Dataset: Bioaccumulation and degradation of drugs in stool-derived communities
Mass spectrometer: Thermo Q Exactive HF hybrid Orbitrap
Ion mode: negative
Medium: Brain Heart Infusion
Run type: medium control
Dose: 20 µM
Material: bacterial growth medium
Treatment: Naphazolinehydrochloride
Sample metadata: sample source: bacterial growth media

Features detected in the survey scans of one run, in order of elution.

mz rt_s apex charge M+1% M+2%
459.320 132 2.3e5 - - -
449.181 132 2.3e5 - - -
246.044 132 2.2e5 - - -
301.140 132 2.2e5 - - -
203.799 132 2.1e5 - - -
383.194 132 2.1e5 - - -
384.169 132 2.0e5 - - -
172.097 132 2.0e5 - - -
185.031 132 1.9e5 - - -
362.130 132 1.9e5 - - -
451.139 132 1.9e5 - - -
66.284 132 1.9e5 - - -
359.146 132 1.8e5 - - -
369.106 132 1.7e5 - - -
285.001 132 1.6e5 - - -
435.238 132 1.5e5 - - -
162.876 133 1.4e6 - - -
182.031 133 1.2e6 - - -
392.106 133 1.2e6 1 16 34
402.118 133 1.2e6 1 23 -
427.220 133 1.0e6 - - -
177.040 133 9.3e5 - - -
155.865 133 8.0e5 - - -
687.421 133 7.5e5 1 49 -
183.015 133 7.1e5 - - -
127.025 133 6.3e5 - - -
132.945 133 6.2e5 - - -
300.157 133 6.0e5 - - -
166.017 133 5.5e5 - - -
116.017 133 4.7e5 - - -
429.182 133 4.5e5 - - -
482.299 133 4.3e5 - - -
407.113 133 4.2e5 - - -
185.165 133 4.2e5 - - -
465.194 133 3.1e5 - - -
473.254 133 3.1e5 - - -
168.832 133 3.0e5 - - -
285.146 133 2.7e5 - - -
293.091 133 2.7e5 - - -
348.193 133 2.6e5 - - -
134.943 133 2.3e5 - - -
320.135 133 2.2e5 - - -
83.530 133 2.1e5 - - -
415.163 133 2.1e5 - - -
83.529 133 2.0e5 - - -
74.536 133 2.0e5 - - -
74.535 133 1.8e5 - - -
189.030 133 1.6e5 - - -
146.045 133 1.6e5 - - -
372.156 133 1.5e5 - - -
414.180 133 1.5e5 - - -
267.010 133 1.5e5 - - -
233.060 133 1.4e5 - - -
66.283 133 1.4e5 - - -
564.260 133 1.4e6 1 26 37
417.218 133 8.3e5 - - -
453.195 133 7.8e5 - - -
210.931 133 6.6e5 - - -
338.167 133 5.6e5 - - -
227.033 133 4.4e5 - - -
136.891 133 4.3e5 - - -
274.141 133 3.6e5 - - -
319.094 133 3.4e5 - - -
651.326 133 3.3e5 - - -
352.128 133 2.8e5 - - -
219.008 133 2.4e5 - - -
269.037 133 2.2e5 - - -
157.862 133 2.0e5 - - -
170.833 133 1.7e5 - - -
132.071 133 1.4e5 - - -
153.868 134 1.3e6 - - -
82.971 134 1.0e6 - - -
290.139 134 7.0e5 - - -
326.115 134 5.7e5 - - -
372.144 134 4.6e5 - - -
483.246 134 4.2e5 - - -
230.153 134 3.6e5 - - -
174.946 134 3.2e5 - - -
285.076 134 2.6e5 - - -
261.055 134 2.6e5 - - -
455.192 134 2.6e5 - - -
264.099 134 2.0e5 - - -
270.146 134 1.5e5 - - -
427.186 134 1.4e6 1 18 -
392.212 134 6.6e5 - - -
327.135 134 4.8e5 - - -
279.099 134 3.5e5 - - -
328.113 134 3.2e5 - - -
89.969 134 2.4e5 - - -
292.136 134 2.2e5 - - -
135.894 134 1.7e5 - - -
329.127 135 1.3e6 1 19 26
82.971 135 1.3e6 - - -
332.126 135 5.3e5 - - -
368.102 135 5.2e5 - - -
70.945 135 5.1e5 - - -
72.942 135 4.9e5 - - -
140.975 135 4.3e5 - - -
142.972 135 4.3e5 - - -
229.222 135 4.1e5 - - -
195.976 135 3.2e5 - - -
87.972 135 3.1e5 - - -
265.083 135 2.3e5 - - -
193.979 135 2.2e5 - - -
144.969 135 1.5e5 - - -
315.075 135 1.5e5 - - -
125.946 135 1.3e5 - - -
227.069 135 6.2e5 - - -
251.059 135 5.8e5 - - -
215.082 135 4.3e5 - - -
236.929 135 2.4e5 - - -
156.847 135 2.2e5 - - -
231.044 135 1.6e5 - - -
154.868 135 1.4e5 - - -
200.067 135 9.5e5 - - -
328.094 135 8.5e5 - - -
221.024 135 8.4e5 - - -
238.041 135 6.3e5 - - -
362.186 135 5.6e5 - - -
170.056 135 5.3e5 - - -
370.154 135 5.2e5 - - -
159.845 135 4.6e5 - - -
290.104 135 3.8e5 - - -
373.177 135 3.6e5 - - -
228.037 135 3.4e5 - - -
183.082 135 3.3e5 - - -
239.044 135 3.1e5 - - -
286.141 136 1.5e6 - - -
369.178 136 1.2e6 - - -
207.836 136 1.0e6 - - -
245.114 136 1.0e6 - - -
205.839 136 1.0e6 - - -
231.098 136 7.9e5 - - -
334.177 136 6.1e5 - - -
527.192 136 5.4e5 - - -
167.001 136 4.4e5 - - -
152.002 136 4.4e5 - - -
423.181 136 4.2e5 - - -
320.102 136 4.2e5 - - -
125.872 136 4.0e5 - - -
488.262 136 4.0e5 - - -
132.867 136 3.9e5 - - -
425.193 136 3.7e5 - - -
254.067 136 3.6e5 - - -
462.246 136 3.2e5 - - -
212.056 136 3.2e5 - - -
413.204 136 3.1e5 - - -
322.118 136 3.1e5 - - -
112.040 136 2.9e5 - - -
309.109 136 2.5e5 - - -
498.222 136 2.2e5 - - -
433.223 136 1.7e5 - - -
172.061 136 1.6e5 - - -
247.039 136 1.6e5 - - -
88.003 136 1.5e5 - - -
199.108 136 1.4e5 - - -
267.075 136 1.4e5 - - -
117.018 136 1.5e6 - - -
405.155 136 1.2e6 - - -
366.180 136 1.0e6 - - -
252.057 136 8.0e5 - - -
466.231 136 6.7e5 - - -
215.067 136 5.6e5 - - -
301.947 136 5.4e5 - - -
316.151 136 5.1e5 - - -
442.231 136 4.5e5 - - -
407.152 136 4.1e5 - - -
231.932 136 3.6e5 - - -
360.178 136 2.8e5 - - -
134.864 136 2.4e5 - - -
386.157 136 2.3e5 - - -
245.078 136 2.0e5 - - -
115.039 136 1.6e5 - - -
314.209 137 1.5e6 - - -
457.163 137 5.3e5 - - -
337.173 137 4.5e5 - - -
239.059 137 4.4e5 - - -
95.807 137 3.6e5 - - -
252.112 137 2.9e5 - - -
95.809 137 2.9e5 - - -
331.207 137 2.8e5 - - -
364.185 137 1.9e5 - - -
133.050 137 1.5e6 - - -
238.004 137 1.2e6 - - -
445.129 137 1.2e6 - - -
279.013 137 1.0e6 - - -
551.320 137 5.8e5 - - -
360.977 137 5.0e5 - - -
407.172 137 4.8e5 - - -
249.088 137 2.9e5 - - -
236.104 137 2.5e5 - - -
415.202 137 2.2e5 - - -
467.192 137 1.1e6 1 20 -
406.118 137 1.1e6 - - -
184.072 137 8.3e5 - - -
165.068 137 5.5e5 - - -
210.077 137 4.7e5 - - -
241.038 137 4.1e5 - - -
208.114 137 3.9e5 - - -
240.001 137 3.4e5 - - -
